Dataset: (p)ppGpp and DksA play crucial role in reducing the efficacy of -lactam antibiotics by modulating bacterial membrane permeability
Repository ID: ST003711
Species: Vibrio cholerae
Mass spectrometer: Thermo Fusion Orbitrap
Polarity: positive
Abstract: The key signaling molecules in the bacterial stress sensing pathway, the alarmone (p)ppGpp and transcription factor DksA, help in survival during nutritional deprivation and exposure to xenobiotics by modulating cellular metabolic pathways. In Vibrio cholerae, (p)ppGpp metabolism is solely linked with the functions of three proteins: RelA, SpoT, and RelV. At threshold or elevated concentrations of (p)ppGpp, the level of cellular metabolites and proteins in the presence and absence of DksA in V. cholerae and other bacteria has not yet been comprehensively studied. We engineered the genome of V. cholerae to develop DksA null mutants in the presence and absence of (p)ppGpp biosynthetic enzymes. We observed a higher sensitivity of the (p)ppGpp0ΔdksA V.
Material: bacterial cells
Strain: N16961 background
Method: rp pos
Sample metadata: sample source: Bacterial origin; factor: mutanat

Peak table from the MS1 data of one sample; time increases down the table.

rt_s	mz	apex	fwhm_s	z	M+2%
329	203.0162	9.1e3	172	-	-
329	135.0233	8.2e3	183	-	-
329	185.0800	5.6e3	16	-	-
329	118.0945	4.9e3	55	-	-
329	112.0758	4.7e3	36	-	-
329	206.0668	4.7e3	23	-	-
329	136.0757	3.7e3	9	-	-
329	293.2880	3.5e3	20	-	-
329	143.9969	3.3e3	9	-	-
330	243.1955	4.3e3	27	-	-
330	313.1988	4.1e3	21	-	-
330	141.0659	3.9e3	30	-	-
332	239.1489	3.2e4	9	-	-
332	750.2093	3.1e4	7	1	-
332	571.0604	1.4e4	7	-	-
332	383.5908	1.3e4	7	-	-
332	150.0059	4.5e3	21	-	-
332	428.3816	3.9e3	20	-	-
334	148.9758	2.5e4	16	-	-
334	730.1668	1.0e4	7	-	-
334	517.2617	9.7e3	11	-	-
334	195.1227	6.7e3	11	-	-
334	181.0837	5.6e3	32	-	-
334	110.1046	5.2e3	75	-	-
334	145.0860	4.8e3	30	-	-
334	239.0950	4.5e3	14	-	-
338	165.0909	1.9e4	16	-	-
338	129.0545	6.1e3	27	-	-
338	222.1489	5.3e3	9	-	-
338	213.1486	5.1e3	192	-	-
338	207.2108	3.7e3	21	-	-
339	231.0434	3.1e4	7	-	-
339	253.0254	1.5e4	7	-	-
339	298.0820	9.3e3	37	-	-
341	362.1923	3.4e4	7	-	-
341	174.0220	2.9e4	11	-	-
341	196.0039	1.3e4	9	-	-
341	384.7723	6.9e3	18	-	-
341	306.2429	5.7e3	140	-	-
341	105.0398	4.7e3	14	-	-
343	171.0628	1.5e4	25	-	-
343	115.0389	6.1e3	16	-	-
343	149.0962	4.7e3	21	-	-
345	814.0625	1.2e4	5	-	-
345	438.5202	9.5e3	5	-	-
345	256.0929	6.4e3	14	-	-
345	255.2683	4.4e3	57	-	-
345	284.9285	4.1e3	21	-	-
345	172.1413	4.0e3	21	-	-
346	215.1642	1.5e4	271	-	-
346	137.0595	5.9e3	25	-	-
346	185.0057	4.3e3	55	-	-
346	252.1887	4.3e3	16	-	-
346	178.9637	3.9e3	14	-	-
348	239.2361	1.4e4	11	-	-
348	136.0757	7.7e3	30	-	-
350	316.2113	2.4e4	7	-	-
350	185.0807	2.0e4	11	-	-
350	164.1363	3.8e3	20	-	-
350	144.1020	3.2e3	14	-	-
352	102.0915	3.1e4	229	-	-
352	113.0598	1.7e4	312	-	-
352	556.8233	1.7e4	7	-	-
352	167.1066	1.3e4	23	-	-
352	404.1268	1.1e4	41	-	-
352	479.1432	7.5e3	28	-	-
352	307.1905	7.3e3	188	-	-
352	119.0704	5.7e3	9	-	-
352	253.2526	3.8e3	16	-	-
352	345.1949	3.4e3	16	-	-
354	134.0380	4.8e3	41	-	-
354	594.1581	4.6e3	23	-	-
354	207.1591	4.5e3	21	-	-
354	191.1795	4.4e3	18	-	-
354	251.2007	4.4e3	46	-	-
354	241.9541	3.6e3	21	-	-
355	343.7079	2.5e4	7	-	-
355	130.1591	1.1e4	34	-	-
355	139.1393	4.6e3	36	-	-
355	225.1477	4.4e3	48	-	-
355	235.1905	4.0e3	30	-	-
357	180.1019	1.7e4	7	-	-
357	171.1015	7.0e3	19	-	-
357	129.0543	6.8e3	27	-	-
357	434.7804	6.2e3	7	-	-
357	357.0669	5.4e3	25	-	-
357	211.2057	5.1e3	103	-	-
357	234.9462	4.8e3	20	-	-
357	143.9969	4.5e3	12	-	-
357	86.1047	3.9e3	9	-	-
359	102.9704	3.4e4	216	-	-
359	139.0754	2.0e4	137	-	-
359	169.0859	7.2e3	71	-	-
359	115.0387	4.4e3	11	-	-
359	313.1986	4.4e3	18	-	-
359	392.2879	4.0e3	28	-	-
359	194.1468	4.0e3	66	-	-
359	100.0839	3.7e3	12	-	-
359	236.2090	3.7e3	30	-	-
361	179.1431	7.5e3	146	-	-
361	145.0860	5.5e3	12	-	-
361	123.0441	3.5e3	11	-	-
362	138.0550	1.6e4	21	-	-
362	356.0695	5.7e3	50	-	-
362	168.0080	4.9e3	25	-	-
362	134.9588	3.7e3	11	-	-
364	261.1446	3.0e4	9	-	-
364	808.1469	2.4e4	7	1	-
364	439.1015	2.3e4	5	-	-
364	348.0705	2.1e4	7	-	-
364	830.1290	9.8e3	7	-	-
364	181.0020	6.5e3	128	-	-
364	430.0886	5.3e3	35	-	-
364	193.0287	4.5e3	16	-	-
364	299.1984	4.4e3	44	-	-
364	281.0513	4.1e3	18	-	-
366	300.2018	2.8e4	7	-	-
366	185.1536	2.3e4	525	-	-
366	109.0649	9.0e3	59	-	-
366	241.2049	6.4e3	114	-	-
366	229.1799	6.0e3	117	-	-
366	100.0394	4.1e3	19	-	-
366	104.0788	3.3e3	16	-	-
368	114.0551	8.1e3	138	-	-
368	169.0471	5.2e3	28	-	-
368	241.1799	4.1e3	23	-	-
370	229.2162	5.6e3	11	-	-
371	580.2727	1.1e4	7	-	-
371	282.2792	5.4e3	92	-	-
373	420.2287	1.7e4	7	3	-
373	215.0890	8.0e3	12	-	-
373	165.1387	5.2e3	30	-	-
373	189.1638	4.0e3	21	-	-
375	208.1777	7.1e3	422	-	-
375	459.2766	5.2e3	16	-	-
375	205.1224	5.2e3	112	-	-
375	150.0059	5.2e3	74	-	-
375	192.9444	4.6e3	55	-	-
375	250.9031	4.6e3	35	-	-
377	600.1752	1.7e4	7	-	-
377	373.0379	1.5e4	9	-	-
377	368.0826	6.5e3	7	-	-
377	469.0991	6.2e3	190	-	-
377	185.1900	5.7e3	80	-	-
377	426.5667	5.6e3	14	-	-
377	115.0387	4.8e3	11	-	-
377	158.1257	4.3e3	69	-	-
377	119.0704	3.8e3	23	-	-
377	142.0350	3.0e3	16	-	-
378	198.9849	2.1e4	73	-	-
378	387.2206	1.3e4	11	2	-
378	189.0159	5.9e3	9	-	-
378	142.9495	4.5e3	18	-	-
378	608.6689	3.9e3	11	-	-
378	373.0805	2.9e3	11	-	-
380	446.5521	3.1e4	7	-	-
380	167.1067	1.4e4	27	-	-
380	217.1071	7.0e3	48	-	-
380	125.1326	6.5e3	87	-	-
380	257.1359	5.8e3	39	-	-
380	203.1278	5.5e3	89	-	-
380	250.2013	5.3e3	21	-	-
380	70.0653	4.5e3	28	-	-
380	239.0762	4.5e3	67	-	-
380	143.9969	4.2e3	12	-	-
380	225.1097	4.1e3	25	-	-
380	128.1152	3.6e3	21	-	-
380	270.2509	2.9e3	14	-	-
382	173.1173	1.1e4	122	-	-
382	271.1709	7.1e3	11	-	-
382	187.0965	6.0e3	209	-	-
382	160.0969	5.5e3	41	-	-
382	81.0530	4.8e3	103	-	-
382	302.1445	4.7e3	35	-	-
382	164.9782	4.3e3	30	-	-
382	207.1591	4.2e3	28	-	-
382	153.0068	4.1e3	34	-	-
384	129.0541	4.7e3	28	-	-
384	193.1223	4.1e3	23	-	-
384	143.0816	3.9e3	48	-	-
384	104.0788	3.7e3	12	-	-
386	428.5404	2.9e4	9	2	-
386	834.0913	2.6e4	9	-	-
386	148.9758	2.1e4	11	-	-
386	215.0663	5.3e3	27	-	-
386	145.0496	5.2e3	142	-	-
386	211.1329	4.1e3	55	-	-
386	242.2196	4.0e3	27	-	-
387	439.5625	9.9e3	9	-	-
387	455.4073	9.3e3	179	-	-
387	241.2048	7.2e3	30	-	-
387	164.1363	5.2e3	25	-	-
387	238.0827	4.4e3	19	-	-
387	72.0809	4.3e3	14	-	-
387	252.1887	3.9e3	32	-	-
387	129.0659	3.7e3	16	-	-
387	100.0839	2.9e3	12	-	-
389	165.0910	1.7e4	62	-	-
389	169.0858	1.0e4	7	-	-
389	316.2233	8.5e3	9	-	-
